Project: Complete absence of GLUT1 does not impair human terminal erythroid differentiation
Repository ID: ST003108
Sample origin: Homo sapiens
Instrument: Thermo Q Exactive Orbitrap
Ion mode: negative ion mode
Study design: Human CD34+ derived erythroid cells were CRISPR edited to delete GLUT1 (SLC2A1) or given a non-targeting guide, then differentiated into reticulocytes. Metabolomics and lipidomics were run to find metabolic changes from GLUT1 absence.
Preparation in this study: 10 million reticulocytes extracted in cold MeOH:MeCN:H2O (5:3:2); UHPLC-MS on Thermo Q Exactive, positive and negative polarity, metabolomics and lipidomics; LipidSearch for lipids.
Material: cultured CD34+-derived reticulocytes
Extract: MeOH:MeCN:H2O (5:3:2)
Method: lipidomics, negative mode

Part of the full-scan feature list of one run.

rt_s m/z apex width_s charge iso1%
87 219.9771 1.8e4 11 - -
87 192.9807 1.4e4 8 - -
87 196.0972 1.3e4 11 - -
87 253.1441 1.2e4 3 - -
87 298.0466 1.2e4 7 - -
87 225.9262 1.2e4 3 - -
87 295.2278 1.1e4 5 - -
87 201.0152 1.1e4 16 - -
87 284.1615 1.1e4 2 - -
87 314.0784 1.0e4 7 - -
87 471.2598 1.0e5 3 1 25
87 474.2344 6.7e4 3 1 27
87 253.1809 5.3e4 3 - -
87 228.9788 2.5e4 8 - -
87 181.1226 1.2e4 6 - -
87 242.1838 1.1e4 11 - -
87 323.1864 5.3e4 2 - -
87 237.1163 4.5e4 2 - -
87 372.1664 3.0e4 2 - -
87 216.8799 2.0e4 11 - -
87 744.1402 1.8e4 14 - -
87 216.8534 1.3e4 11 - -
87 225.1604 1.0e4 7 - -
88 367.2125 1.9e5 3 1 21
88 200.8582 4.3e4 10 - -
88 497.1675 3.9e4 6 - -
88 190.9852 3.0e4 45 - -
88 391.1737 2.5e4 2 - -
88 257.2396 2.4e4 27 - -
88 553.3536 2.1e4 2 - -
88 226.1445 1.8e4 26 - -
89 345.1676 1.2e5 5 - -
89 381.1654 1.2e5 6 - -
89 161.9125 1.1e5 12 - -
89 143.0450 1.1e5 9 - -
89 194.9051 6.3e4 47 - -
89 164.0203 6.2e4 6 - -
89 166.9927 5.2e4 35 - -
89 152.0706 4.2e4 14 - -
89 180.1022 4.0e4 7 - -
89 171.1130 2.9e4 11 - -
91 335.1401 2.1e5 5 - -
91 241.1808 1.5e5 11 - -
91 220.1465 1.5e5 5 - -
91 183.1127 1.4e5 5 - -
93 183.1382 6.7e4 18 - -
93 179.0817 5.5e4 6 - -
93 264.9519 4.8e4 9 - -
93 333.2066 4.7e4 2 - -
93 129.0908 4.5e4 97 - -
93 193.0975 2.4e4 48 - -
94 293.1431 1.6e5 2 - -
94 272.0928 1.6e5 2 - -
94 267.1137 9.6e4 2 - -
94 276.1602 7.0e4 2 - -
94 220.9954 3.8e4 46 - -
94 317.9765 3.7e4 30 - -
94 240.9685 3.4e4 39 - -
94 380.2806 2.8e4 2 - -
94 198.1129 2.2e4 27 - -
94 744.1390 2.1e4 7 - -
94 196.0972 1.5e4 3 - -
94 222.9521 1.2e4 3 - -
94 164.0819 3.8e4 58 - -
94 127.0864 3.2e4 38 - -
94 125.0707 2.7e4 50 - -
94 159.9382 2.2e4 7 - -
94 231.1345 1.5e4 8 - -
94 188.0821 1.5e4 8 - -
94 156.8938 1.4e4 7 - -
94 174.9330 1.2e4 7 - -
94 203.9993 1.2e4 6 - -
94 131.0601 1.1e4 3 - -
95 422.2677 4.3e4 5 - -
95 163.0866 3.5e4 50 - -
95 793.3799 3.1e4 4 1 44
95 409.2233 2.3e4 2 - -
95 243.1598 1.8e4 7 - -
95 145.0970 1.7e4 23 - -
95 152.0818 1.6e4 4 - -
95 154.0974 1.5e4 7 - -
95 192.9807 1.3e4 6 - -
95 131.0336 1.1e4 6 - -
95 250.1194 1.1e4 3 - -
95 238.9749 1.0e4 2 - -
95 207.1383 3.9e4 10 - -
95 299.2225 3.1e4 3 - -
95 172.0970 3.0e4 62 - -
95 273.1499 2.6e4 2 - -
95 307.1554 2.0e4 2 - -
95 317.1785 1.8e4 6 - -
95 168.0656 1.7e4 8 - -
95 160.8916 1.6e4 8 - -
95 150.0007 1.3e4 8 - -
95 146.0712 1.1e4 4 - -
96 169.0973 4.2e4 104 - -
96 337.2021 3.1e4 3 - -
96 347.1009 2.5e4 2 - -
96 141.0532 2.1e4 4 - -
96 154.0498 1.9e4 26 - -
